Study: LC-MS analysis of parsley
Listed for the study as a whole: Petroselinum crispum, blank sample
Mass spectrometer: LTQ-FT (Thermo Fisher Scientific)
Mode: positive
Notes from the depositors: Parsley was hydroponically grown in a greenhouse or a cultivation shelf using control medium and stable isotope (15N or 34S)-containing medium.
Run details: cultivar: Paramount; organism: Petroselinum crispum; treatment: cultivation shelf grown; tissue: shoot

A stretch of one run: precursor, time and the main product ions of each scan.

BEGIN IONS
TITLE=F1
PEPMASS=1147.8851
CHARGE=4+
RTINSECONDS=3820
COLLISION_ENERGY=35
761.4763 4
770.6781 9
771.4801 4
818.2253 4
820.5021 5
827.1807 17
828.2137 6
876.5039 9
877.2819 18
905.4875 10
912.2689 6
926.2970 17
927.1360 9
961.8914 37
962.8525 17
1334.4196 19
1335.3595 100
1336.4990 5
1369.8534 6
1370.6248 30
1371.4374 8
1419.7644 16
1420.4734 30
1421.4891 4
1469.2587 9
1470.0706 20
1526.2438 10
1527.2731 4
END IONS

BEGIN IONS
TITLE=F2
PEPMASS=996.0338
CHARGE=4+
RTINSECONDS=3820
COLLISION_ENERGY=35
771.1387 9
774.6699 20
775.5054 9
803.3118 13
859.4883 26
860.1147 24
904.9080 9
909.4303 85
910.2155 26
913.4259 16
914.0450 28
974.9790 9
975.6183 20
1067.2903 14
1069.9329 27
1080.5522 85
1081.2366 100
1119.0668 11
1130.0840 59
1130.8785 44
1157.2692 12
1186.6633 20
1215.2937 65
1216.1873 25
1238.6582 15
1239.7007 11
1370.1516 21
1370.9398 11
END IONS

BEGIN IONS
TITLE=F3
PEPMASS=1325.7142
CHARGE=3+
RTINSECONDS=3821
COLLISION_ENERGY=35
445.2437 37
594.8137 14
673.4990 40
675.4489 8
707.2230 22
935.3823 20
1055.8094 22
1063.7412 62
1237.0955 16
1279.4111 28
1281.1238 32
1306.1348 34
1418.9181 53
1422.4254 53
1474.8610 32
1475.7430 100
1478.5886 47
1558.9536 18
1568.4794 21
1615.8640 55
1624.2518 30
END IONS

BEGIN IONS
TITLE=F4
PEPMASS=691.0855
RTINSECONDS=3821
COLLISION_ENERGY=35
216.2076 3
271.0574 100
313.1498 3
316.0983 2
337.2105 3
367.3158 2
433.1686 46
438.2422 2
529.2890 7
531.6664 2
556.4789 2
561.1201 4
595.5063 2
607.4198 2
609.3729 2
627.5715 3
631.0772 2
637.0073 2
641.3060 3
646.0792 2
647.1479 2
649.1522 3
654.6206 2
655.2452 2
658.4760 6
659.4241 4
672.4124 11
673.3416 14
END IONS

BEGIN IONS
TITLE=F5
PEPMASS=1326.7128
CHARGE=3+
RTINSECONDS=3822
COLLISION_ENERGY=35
707.3824 4
725.3307 3
990.5103 5
1008.4673 5
1026.4849 8
1127.7532 4
1202.3502 5
1214.7122 6
1215.5232 7
1220.5452 7
1221.6040 3
1238.5807 9
1239.7188 5
1369.2540 25
1370.0115 61
1405.9901 4
1419.1869 36
1419.9270 14
1462.3424 6
1475.7072 74
1476.5204 14
1569.1542 4
1604.0583 11
1616.8798 29
1617.6545 100
1691.1718 10
1748.1638 3
1748.8082 5
END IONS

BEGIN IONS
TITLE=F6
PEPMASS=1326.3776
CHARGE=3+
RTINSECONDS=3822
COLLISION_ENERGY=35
725.4200 3
743.3428 5
843.6136 3
990.6903 5
1008.4137 4
1026.5566 10
1080.2952 4
1121.5439 4
1127.4834 10
1139.7039 4
1202.4515 6
1214.9447 19
1220.5574 9
1238.4993 9
1260.5652 5
1369.5322 71
1418.8746 26
1419.5170 14
1475.5192 95
1525.1771 4
1547.8361 3
1568.3501 5
1608.3629 4
1617.1847 100
1618.1266 5
1690.4698 4
1691.0764 7
1748.2566 4
END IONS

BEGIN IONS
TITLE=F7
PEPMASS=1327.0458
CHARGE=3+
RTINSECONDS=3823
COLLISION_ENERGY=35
1008.3661 8
1026.5867 12
1036.2836 7
1080.3298 6
1127.7175 6
1139.5193 6
1202.1088 8
1214.7651 9
1215.4794 13
1220.5653 10
1221.6355 8
1238.4496 11
1239.6172 8
1356.6134 8
1369.6559 73
1370.3972 37
1371.0515 7
1406.0231 11
1419.5476 41
1462.6744 21
1475.7596 73
1476.4950 49
1604.0587 25
1604.7003 9
1617.3668 100
1618.2880 91
1691.2020 8
1748.7249 8
END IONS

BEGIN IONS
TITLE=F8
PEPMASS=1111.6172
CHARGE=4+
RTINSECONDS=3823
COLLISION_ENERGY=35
583.3408 1
591.7529 3
592.5006 3
640.0518 2
648.6813 10
649.9286 1
696.0538 2
697.0614 3
704.8932 9
705.6412 16
737.5056 2
859.8057 2
998.6652 1
1012.7402 2
1013.4548 15
1051.0422 3
1295.9646 2
1364.5966 9
1365.4948 4
1408.8236 3
1409.8492 4
1410.9630 2
1487.9216 1
1518.4596 4
1519.6271 100
1575.3307 2
1576.0096 3
1632.4510 1
END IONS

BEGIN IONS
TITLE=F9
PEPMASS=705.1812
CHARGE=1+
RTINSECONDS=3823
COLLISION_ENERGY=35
404.2114 9
434.0073 13
455.3441 9
513.6232 13
518.5729 12
534.3316 30
535.0567 10
544.5496 9
546.9700 19
558.5524 12
573.3193 12
575.6458 15
581.8309 17
585.4031 9
591.0507 14
592.1677 27
618.7850 17
625.4485 21
639.4224 29
640.1841 24
648.4260 98
661.3833 24
672.0682 12
673.6970 15
682.4283 27
686.4934 100
687.6126 77
691.0714 46
END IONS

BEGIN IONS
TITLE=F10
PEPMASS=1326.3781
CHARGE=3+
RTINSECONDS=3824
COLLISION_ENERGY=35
725.3889 5
743.2930 6
990.3234 4
1006.5691 4
1008.5450 12
1026.3314 9
1078.6975 3
1080.3165 8
1121.5546 4
1127.6017 9
1139.6506 4
1202.6018 4
1214.8503 14
1220.5454 9
1238.4795 11
1239.4485 4
1248.7214 3
1369.5657 81
1370.6193 5
1419.1986 46
1475.6180 100
1524.8480 4
1568.9508 3
1616.9984 94
1617.6136 46
1690.8599 11
1747.9725 5
1748.7628 4
END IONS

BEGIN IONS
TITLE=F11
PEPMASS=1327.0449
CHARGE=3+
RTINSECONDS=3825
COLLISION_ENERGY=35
707.2844 7
725.4199 6
1008.5560 9
1026.5115 9
1080.2927 6
1128.0657 14
1202.1942 9
1215.1176 8
1215.7859 6
1220.6256 11
1238.5623 13
1239.5200 6
1356.5695 10
1369.6794 74
1370.5098 52
1406.0258 14
1419.4962 60
1420.5170 6
1462.5485 21
1475.7782 94
1476.5430 59
1525.3008 8
1569.4071 8
1603.9843 27
1604.5895 12
1617.3995 100
1618.1638 89
1691.3627 15
END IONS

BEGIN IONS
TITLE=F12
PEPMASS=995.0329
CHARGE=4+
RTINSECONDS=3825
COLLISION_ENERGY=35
619.9629 8
724.8170 8
774.5045 23
775.2750 6
802.8260 14
859.5126 41
908.8737 41
909.6812 28
913.5452 52
946.4055 14
976.4733 10
977.1194 6
1026.2454 7
1080.1165 88
1080.7310 56
1121.4585 7
1129.7949 100
1139.6921 17
1186.5500 17
1214.6748 68
1215.3142 14
1220.6000 14
1238.4807 26
1239.7513 5
1248.5111 5
1264.8663 5
1369.2805 23
1369.9432 15
END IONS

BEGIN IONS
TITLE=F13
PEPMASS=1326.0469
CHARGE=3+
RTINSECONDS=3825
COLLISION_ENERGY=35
410.0452 5
445.2369 4
532.3934 4
558.9558 4
707.0150 12
958.7435 4
1006.6594 4
1008.4452 8
1026.3047 4
1079.9990 6
1121.6152 6
1127.3044 13
1139.6202 7
1202.2496 5
1238.7393 8
1242.5414 6
1260.4402 9
1282.0856 5
1307.4591 4
1369.3271 63
1370.2056 5
1418.8965 39
1475.3722 60
1525.2213 4
1584.6621 4
1616.9078 100
1617.9307 5
1963.8557 4
END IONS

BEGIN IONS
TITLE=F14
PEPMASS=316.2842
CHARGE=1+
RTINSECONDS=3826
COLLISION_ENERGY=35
94.9945 2
108.9664 2
119.0558 1
121.0394 2
123.1040 2
133.0635 2
135.1031 1
137.1288 2
149.1360 1
150.9722 2
221.1847 3
233.2920 2
239.2002 2
242.2012 1
245.1946 3
250.3152 2
251.1875 2
262.2542 6
263.2183 3
268.2833 3
280.2789 76
298.2674 100
END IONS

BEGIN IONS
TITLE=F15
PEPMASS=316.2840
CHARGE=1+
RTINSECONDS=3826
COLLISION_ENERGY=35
94.9637 3
109.0313 2
121.0489 2
123.0087 2
132.9570 1
135.0039 2
221.1107 1
233.2409 2
237.2652 1
239.2093 2
245.3023 3
250.2997 3
251.2951 1
262.2416 5
263.3082 4
280.3128 74
298.2943 100
END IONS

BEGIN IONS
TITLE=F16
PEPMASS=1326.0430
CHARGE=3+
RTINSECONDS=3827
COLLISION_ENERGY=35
678.0266 4
707.5977 6
794.9680 7
840.9467 4
990.4222 5
1008.5428 7
1026.5403 10
1121.6343 5
1129.8424 8
1139.4801 11
1214.6901 11
1220.6552 12
1238.6180 3
1260.1313 5
1369.3503 88
1370.1990 8
1418.8777 35
1466.5593 4
1475.3754 100
1477.8873 5
1478.7574 8
1480.4862 4
1525.1204 5
1568.3700 5
1616.9222 81
1617.9318 4
1690.4619 10
1748.0295 6
END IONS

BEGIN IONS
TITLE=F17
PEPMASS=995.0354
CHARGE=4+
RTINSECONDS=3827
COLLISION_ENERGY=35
570.3696 5
619.9493 8
743.2540 5
753.4641 4
774.4341 20
775.1875 6
803.1738 10
843.3948 4
850.6465 4
859.4332 25
860.1943 7
909.0978 57
910.7891 4
913.2798 29
976.3762 5
1080.3577 100
1127.7490 4
1129.8530 54
1130.7094 5
1139.6588 7
1186.3981 18
1214.7068 38
1215.4215 12
1220.4639 8
1238.4460 21
1239.4885 6
1369.3119 20
1370.0123 10
END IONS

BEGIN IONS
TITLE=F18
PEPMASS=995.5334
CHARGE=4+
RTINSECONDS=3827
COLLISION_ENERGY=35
619.9857 9
725.2852 12
743.3875 7
774.6163 24
803.1476 16
859.5082 40
860.6008 7
909.1766 79
910.1293 16
913.5320 57
914.3929 9
975.6462 6
1080.1909 66
1080.8213 100
1081.7102 12
1129.6711 46
1130.4644 61
1139.5563 8
1186.1624 12
1186.8452 22
1214.9292 66
1215.7446 22
1220.5759 10
1221.4136 6
1238.6570 27
1239.5630 12
1369.5928 29
1370.4524 8
END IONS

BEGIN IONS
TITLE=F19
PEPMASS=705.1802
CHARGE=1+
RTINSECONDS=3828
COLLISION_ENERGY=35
316.3719 11
343.3785 8
509.4483 8
517.2888 11
564.0967 8
568.4528 13
591.1328 17
591.7883 24
607.2388 14
610.7446 8
625.2701 10
639.8010 13
645.5598 11
648.3709 100
657.9048 8
659.7122 12
661.4730 18
668.3522 10
669.4598 18
672.4257 8
673.3206 18
676.4545 9
686.2254 44
687.2000 32
687.8409 43
690.0745 11
691.1534 16
696.1372 18
END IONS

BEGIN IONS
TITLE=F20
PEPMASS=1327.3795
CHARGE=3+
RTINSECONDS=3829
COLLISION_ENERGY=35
624.0969 8
771.2784 6
1026.4790 9
1036.3690 8
1128.0808 8
1202.1636 8
1215.0421 12
1215.9396 16
1221.6602 6
1238.4419 8
1239.5813 9
1356.7565 16
1369.6974 35
1370.5308 69
1405.9199 9
1406.5643 10
1419.2401 28
1420.1969 37
1462.2887 14
1463.0311 38
1475.3992 7
1476.2509 84
1477.0323 37
1569.2078 7
1604.3944 71
1617.7831 100
1618.5760 69
1691.7759 9
END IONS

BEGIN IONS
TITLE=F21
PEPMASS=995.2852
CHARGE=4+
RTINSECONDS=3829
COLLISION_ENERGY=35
570.7657 4
724.9879 7
743.4330 4
774.5935 11
802.9468 8
803.8138 4
843.3624 4
859.5510 26
909.1331 50
913.6532 36
932.9697 5
946.6340 8
975.3394 5
1026.6858 5
1080.4885 100
1129.9607 64
1130.7861 5
1139.5751 6
1186.2703 13
1186.9298 11
1215.0928 42
1215.9944 4
1220.5620 5
1238.5133 14
1239.4746 8
1264.3105 4
1369.5568 20
1370.5677 4
END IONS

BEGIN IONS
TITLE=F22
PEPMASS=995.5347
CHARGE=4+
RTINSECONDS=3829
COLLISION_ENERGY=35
725.0888 4
743.4614 4
774.6582 13
803.2455 12
859.4000 20
860.0848 16
900.5315 3
908.9685 31
909.6432 28
913.5438 33
914.3169 4
1026.4727 4
1067.0527 4
1080.5060 100
1081.4216 13
1129.6018 27
1130.4067 39
1139.7361 4
1186.4006 18
1187.3430 6
1214.6752 23
1215.4749 32
1220.6931 7
1238.5208 14
1239.5568 9
1264.7764 4
1369.6093 19
1370.5460 5
END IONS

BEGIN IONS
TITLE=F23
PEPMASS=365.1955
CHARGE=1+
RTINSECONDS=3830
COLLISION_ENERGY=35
329.0875 1
347.0934 100
END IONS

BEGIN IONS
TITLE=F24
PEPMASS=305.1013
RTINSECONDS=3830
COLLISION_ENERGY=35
202.9952 100
286.2804 4
287.2968 2
END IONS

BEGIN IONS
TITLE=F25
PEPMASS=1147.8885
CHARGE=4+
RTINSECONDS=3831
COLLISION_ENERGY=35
657.4374 51
748.5071 14
819.9698 12
838.4843 13
873.3528 17
902.9062 11
917.2190 17
925.8856 47
935.4849 14
938.3330 11
961.6766 24
1018.7913 12
1026.6704 11
1091.3943 31
1094.6807 13
1111.6201 25
1129.4097 41
1130.8416 40
1334.5599 100
1369.9899 78
1379.6193 15
1384.4301 15
1419.4166 92
1451.8022 16
1453.0221 21
1469.0459 19
1525.5658 23
1922.0228 12
END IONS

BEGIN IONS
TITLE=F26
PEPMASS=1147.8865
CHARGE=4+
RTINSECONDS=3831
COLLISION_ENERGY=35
686.5662 4
770.5386 14
820.0449 4
827.0732 8
856.5312 4
869.8561 5
876.4733 35
877.1089 8
912.1492 11
917.3160 7
925.9006 21
926.5956 8
938.0229 5
952.4900 5
961.7098 29
994.8795 4
1067.7888 4
1121.8016 5
1334.4371 100
1335.5521 17
1369.8458 44
1370.7959 7
1419.6422 47
1420.5336 6
1469.0326 23
1525.3783 7
1526.0800 10
1609.7003 6
END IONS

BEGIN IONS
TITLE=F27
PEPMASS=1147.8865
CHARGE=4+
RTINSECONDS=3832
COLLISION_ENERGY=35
457.1532 44
639.5575 21
662.6470 12
699.5489 24
708.5681 65
856.4998 7
910.8413 11
927.2208 17
974.8270 36
985.6488 20
998.0532 22
1054.2911 100
1065.5586 37
1067.4757 26
1069.6876 33
1075.7216 13
1079.3293 30
1086.3152 32
1099.2340 54
1129.3708 84
1334.8347 9
END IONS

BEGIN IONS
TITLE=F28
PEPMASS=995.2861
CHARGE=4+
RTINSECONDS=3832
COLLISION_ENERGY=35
570.3020 4
724.9810 5
774.5961 15
803.1072 12
843.7776 5
859.3732 16
860.1575 19
909.1316 59
909.8344 14
913.2977 21
913.9807 19
946.6913 4
973.5774 4
1078.7124 4
1080.3351 100
1081.3274 10
1129.8711 80
1130.8601 5
1186.4653 20
1187.2869 5
1214.6772 31
1215.3269 24
1215.9977 8
1220.6064 7
1221.9261 4
1238.5004 12
1239.3619 6
1369.5953 19
END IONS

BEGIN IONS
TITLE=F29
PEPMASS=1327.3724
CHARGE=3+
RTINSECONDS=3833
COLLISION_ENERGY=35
771.2353 8
1026.4996 6
1036.3112 8
1118.8608 6
1215.1887 10
1215.8928 9
1220.5076 6
1221.5767 7
1238.5886 8
1239.5554 6
1356.3247 7
1357.0245 8
1369.3730 7
1370.3522 88
1405.9320 10
1406.6698 8
1419.1312 13
1419.9844 33
1462.6320 35
1475.4965 8
1476.4703 100
1603.9125 21
1604.5323 43
1616.9603 10
1617.7872 93
1618.5619 62
1691.2511 7
1748.7489 6
END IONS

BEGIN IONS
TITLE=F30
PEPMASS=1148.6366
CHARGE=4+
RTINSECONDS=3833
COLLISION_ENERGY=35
713.9084 6
761.6196 7
770.3680 12
812.8770 4
827.1119 24
867.7856 6
876.6106 34
877.6310 6
904.7482 7
905.4891 4
912.0052 4
925.8926 19
926.5349 10
938.3003 7
961.5024 33
962.1917 9
1334.4631 100
1335.4714 11
1357.8997 3
1369.8761 25
1370.6295 9
1371.4458 4
1419.4907 43
1420.3682 11
1469.1718 22
1469.9287 5
1525.4220 8
1609.5852 4
END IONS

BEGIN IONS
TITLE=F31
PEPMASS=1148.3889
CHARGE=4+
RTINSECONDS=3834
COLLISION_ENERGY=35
603.4298 15
611.8620 27
741.4661 22
817.9672 13
827.0873 20
858.4631 40
869.5291 11
876.6095 25
885.6768 17
911.8092 31
926.0027 45
928.5780 24
961.5781 32
985.7041 16
1055.6997 19
1061.6776 13
1111.9380 10
1114.4617 35
1129.3556 21
1130.0344 11
1132.3922 43
1334.4357 100
1349.9469 39
1369.9579 37
1419.5103 81
1468.9822 23
1469.7094 14
1608.9950 15
END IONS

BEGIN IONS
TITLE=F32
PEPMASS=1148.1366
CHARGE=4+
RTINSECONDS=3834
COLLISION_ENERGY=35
545.5252 7
631.4139 38
669.2235 22
741.4794 10
915.1251 33
926.7457 37
958.8152 12
961.8379 6
966.6530 41
1005.6251 13
1015.0326 44
1018.6948 11
1036.8918 18
1081.3674 60
1105.0354 100
1129.4174 68
1130.1506 90
1166.2097 22
1335.0508 68
1370.0303 32
END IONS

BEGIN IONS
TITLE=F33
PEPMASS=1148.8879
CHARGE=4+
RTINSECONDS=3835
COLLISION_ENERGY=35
622.5631 5
714.1783 8
761.9518 7
770.7280 15
771.3856 5
826.9429 7
827.6696 15
848.6384 5
876.5598 30
877.2246 12
905.3369 5
912.1006 8
926.2284 28
961.5254 25
962.1379 24
1334.6326 100
1335.4972 28
1370.0916 42
1371.0342 16
1419.6227 50
1420.5277 13
1469.3053 25
1470.0427 9
1525.3857 6
1526.1580 8
1582.2740 7
1609.9587 7
1673.7761 10
END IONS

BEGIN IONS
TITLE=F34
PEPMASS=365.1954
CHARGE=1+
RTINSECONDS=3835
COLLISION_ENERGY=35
329.3214 2
347.1024 100
END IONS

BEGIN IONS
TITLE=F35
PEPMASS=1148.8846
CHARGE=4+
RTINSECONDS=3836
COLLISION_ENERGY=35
713.7651 4
761.9670 5
770.5454 13
820.3695 5
827.0842 15
867.8699 7
869.2153 5
869.9833 5
876.6476 19
877.3790 8
905.2529 6
926.2299 22
938.3496 5
961.6742 28
962.5723 6
994.8107 4
1251.8695 4
1334.7578 100
1336.0590 7
1370.2092 42
1370.9823 6
1419.6956 40
1420.6060 7
1468.8359 5
1469.5094 27
1525.8625 13
1609.5083 6
1674.1208 4
END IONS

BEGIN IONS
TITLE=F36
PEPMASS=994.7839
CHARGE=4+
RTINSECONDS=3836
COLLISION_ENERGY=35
431.3492 7
505.0136 8
774.4528 31
779.5060 10
803.0730 9
832.3434 10
847.4446 9
850.4010 16
859.4102 39
885.3019 19
909.0533 70
913.1132 15
950.1782 9
976.5636 18
1026.9552 8
1066.8879 10
1074.7815 9
1080.2126 100
1129.7723 59
1131.9536 11
1197.0714 7
1214.6321 62
1238.6418 9
1257.4984 7
1297.8229 8
1369.5179 12
1439.8402 8
1463.4596 10
END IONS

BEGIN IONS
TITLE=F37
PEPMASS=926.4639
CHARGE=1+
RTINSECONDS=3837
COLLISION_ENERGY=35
625.6115 1
641.6542 1
643.4795 8
657.4880 2
675.5185 12
729.3766 1
746.4764 9
764.4586 100
788.5923 3
806.4172 2
854.4669 2
872.4732 4
890.4523 5
896.0998 1
907.9767 1
908.6655 2
END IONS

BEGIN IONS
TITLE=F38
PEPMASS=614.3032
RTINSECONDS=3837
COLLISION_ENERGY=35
241.2766 10
267.2319 14
273.1977 8
298.9201 12
311.2934 10
412.2830 8
428.2059 9
445.3345 9
448.1872 26
461.3006 7
492.3248 10
515.5877 8
523.9658 12
532.8016 9
542.1894 8
550.0943 13
555.5978 7
567.7846 24
569.3466 12
570.4139 24
572.6864 7
578.5345 8
581.4688 27
585.4247 19
595.3497 62
596.3204 100
597.2966 19
598.0046 7
END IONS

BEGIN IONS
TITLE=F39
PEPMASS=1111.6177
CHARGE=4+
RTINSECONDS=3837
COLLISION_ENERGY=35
583.5325 4
592.1818 10
639.7732 8
648.6155 25
649.4850 9
696.3669 8
705.1558 31
706.1320 12
737.2531 5
860.2355 5
1013.4000 28
1014.5653 3
1051.3176 7
1069.5850 3
1295.7507 3
1364.6249 24
1365.4813 11
1408.9497 8
1409.9938 8
1411.0378 3
1470.8451 3
1518.7760 39
1519.4193 100
1520.1354 73
1521.1090 3
1575.9240 7
1576.6759 5
1632.8000 3
END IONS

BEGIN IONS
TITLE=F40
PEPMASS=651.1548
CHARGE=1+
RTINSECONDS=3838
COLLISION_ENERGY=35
271.0862 100
313.0290 1
403.1993 2
433.1262 4
475.2103 2
501.1541 2
519.1602 57
565.2410 4
607.1529 1
632.3697 2
633.2608 2
END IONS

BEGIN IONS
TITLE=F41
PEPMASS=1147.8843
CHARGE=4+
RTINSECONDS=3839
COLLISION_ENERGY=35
686.7288 6
762.4005 5
770.7307 17
820.3707 6
827.2719 29
867.5844 5
869.7688 6
876.5707 24
877.2416 15
905.0452 8
912.7260 8
926.0079 25
926.6963 18
952.7672 5
961.8130 42
962.5814 11
1334.6560 100
1335.5038 72
1370.1737 37
1370.8612 24
1371.5457 7
1419.7960 32
1420.5337 23
1469.6824 32
1470.5463 5
1525.7853 10
1526.6512 10
1610.0585 7
END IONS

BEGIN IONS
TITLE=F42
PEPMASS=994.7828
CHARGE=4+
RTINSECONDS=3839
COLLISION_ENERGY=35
620.0637 11
774.4318 16
775.1093 19
803.0687 17
859.8313 32
860.4896 8
908.8943 39
909.6127 44
913.4832 35
914.1411 20
937.7466 7
975.4507 15
1069.8937 14
1080.4756 100
1081.3781 36
1129.7690 42
1130.4659 65
1139.5170 7
1157.0864 7
1186.4985 29
1187.2681 14
1215.0688 63
1215.8252 29
1220.7717 7
1238.5991 17
1239.5857 18
1369.6119 22
1370.4969 19
END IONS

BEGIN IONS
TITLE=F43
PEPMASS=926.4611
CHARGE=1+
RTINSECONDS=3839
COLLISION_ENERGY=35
625.4922 2
643.4778 8
675.5405 12
728.9105 1
729.5557 2
746.5555 8
764.4182 100
788.6260 2
806.5281 2
837.1619 1
854.5479 2
871.6147 1
872.5712 5
890.5695 9
908.5705 3
END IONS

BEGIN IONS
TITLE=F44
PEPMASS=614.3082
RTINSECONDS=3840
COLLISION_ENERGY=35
267.1733 8
283.1560 17
284.0148 9
367.3269 20
446.4074 11
448.2448 14
450.0310 17
469.5647 10
480.3949 17
509.3317 12
518.1133 9
519.4199 12
527.8828 8
531.2426 16
541.5179 8
542.5375 18
565.1949 9
568.2169 17
569.2917 38
571.3176 9
577.2904 24
578.2603 33
584.8179 9
585.5280 8
591.3238 15
595.3961 75
596.3287 100
597.1103 38
END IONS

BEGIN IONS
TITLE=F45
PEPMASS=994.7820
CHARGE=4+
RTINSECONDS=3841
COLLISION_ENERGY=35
636.3719 10
695.1396 8
768.4171 8
774.4445 25
781.1577 7
830.5289 13
831.2769 8
859.4456 16
876.9586 7
909.0673 59
913.3156 35
913.9871 8
950.3704 8
966.7883 8
976.4844 19
985.8125 7
1026.3322 8
1080.1993 61
1129.6128 100
1186.2695 17
1214.6621 34
1215.4500 10
1238.3772 22
1243.7637 14
1264.4241 9
1270.6509 8
1369.5747 13
1546.9579 7
END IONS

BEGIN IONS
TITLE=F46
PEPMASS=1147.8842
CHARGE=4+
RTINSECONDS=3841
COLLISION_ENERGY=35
714.2162 3
770.7872 9
818.5175 4
820.0836 3
827.2319 13
867.8834 4
869.6779 3
876.5128 11
877.1545 14
904.7788 3
911.9515 3
912.8394 4
926.2528 13
927.0458 5
938.5096 3
953.1007 6
961.8210 26
962.5989 6
1335.0011 100
1369.8812 6
1370.6823 27
1419.2275 3
1420.1621 39
1469.2433 11
1469.9127 10
1525.7939 5
1526.5570 8
1609.7719 3
END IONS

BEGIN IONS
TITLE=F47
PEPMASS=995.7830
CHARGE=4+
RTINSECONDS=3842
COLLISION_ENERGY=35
496.4180 6
743.2382 5
774.3556 13
775.0502 11
803.1696 11
859.5038 21
860.2307 17
908.9305 45
909.6549 43
913.5424 39
914.2346 24
938.0262 6
973.6647 7
975.3574 12
1069.9188 9
1080.2080 49
1081.0156 100
1129.9905 71
1130.7721 22
1186.4342 18
1187.1528 11
1215.0121 52
1215.9854 29
1220.4573 7
1238.6255 18
1239.6179 10
1369.8036 21
1370.5902 13
END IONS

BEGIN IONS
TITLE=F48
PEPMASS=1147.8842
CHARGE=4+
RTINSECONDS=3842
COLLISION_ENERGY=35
593.4883 31
821.5288 24
827.8224 62
845.6718 25
863.3127 52
909.2164 27
985.1426 21
990.7507 100
1002.9634 74
1030.0767 28
1046.9896 37
1080.4607 79
1111.6532 24
1112.5188 70
1115.6492 29
1117.6630 39
1129.4736 68
1130.1116 17
1130.7478 71
1223.2297 24
1236.7777 12
END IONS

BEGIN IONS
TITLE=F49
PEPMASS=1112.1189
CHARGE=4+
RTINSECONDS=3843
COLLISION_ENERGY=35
569.3992 6
592.0381 4
638.9620 5
648.5334 5
696.7399 3
704.8734 21
716.7589 3
725.5782 3
739.7435 3
809.8613 5
859.4543 5
955.1654 3
967.9480 6
981.7565 4
1038.3037 4
1067.3970 6
1075.2010 4
1084.1499 5
1093.3295 5
1094.7535 5
1223.3214 7
1309.7520 4
1363.8973 11
1408.7623 3
1518.5265 100
1521.0604 4
1574.9739 9
1631.4318 6
END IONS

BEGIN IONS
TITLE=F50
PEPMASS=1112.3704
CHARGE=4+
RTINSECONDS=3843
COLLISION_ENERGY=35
591.8987 9
648.4498 13
696.3492 6
705.1006 33
753.6667 3
787.4399 5
797.6867 4
859.4301 11
868.0920 3
1012.7451 37
1013.6519 6
1055.2419 4
1094.5702 3
1182.6357 6
1364.0192 33
1364.7482 11
1373.7999 4
1408.9835 11
1410.1051 9
1413.5511 4
1414.6256 3
1427.8453 4
1470.4481 4
1518.4410 56
1519.0997 100
1519.8390 4
1575.3683 9
1576.2217 4
END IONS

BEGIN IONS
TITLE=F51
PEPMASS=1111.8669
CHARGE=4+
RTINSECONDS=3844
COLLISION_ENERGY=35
461.3087 23
462.4314 21
555.2644 16
640.8810 19
776.3523 22
828.4250 28
947.3405 23
1034.8171 11
1067.5691 17
1075.4304 15
1093.5090 100
1094.3040 21
1376.4498 62
END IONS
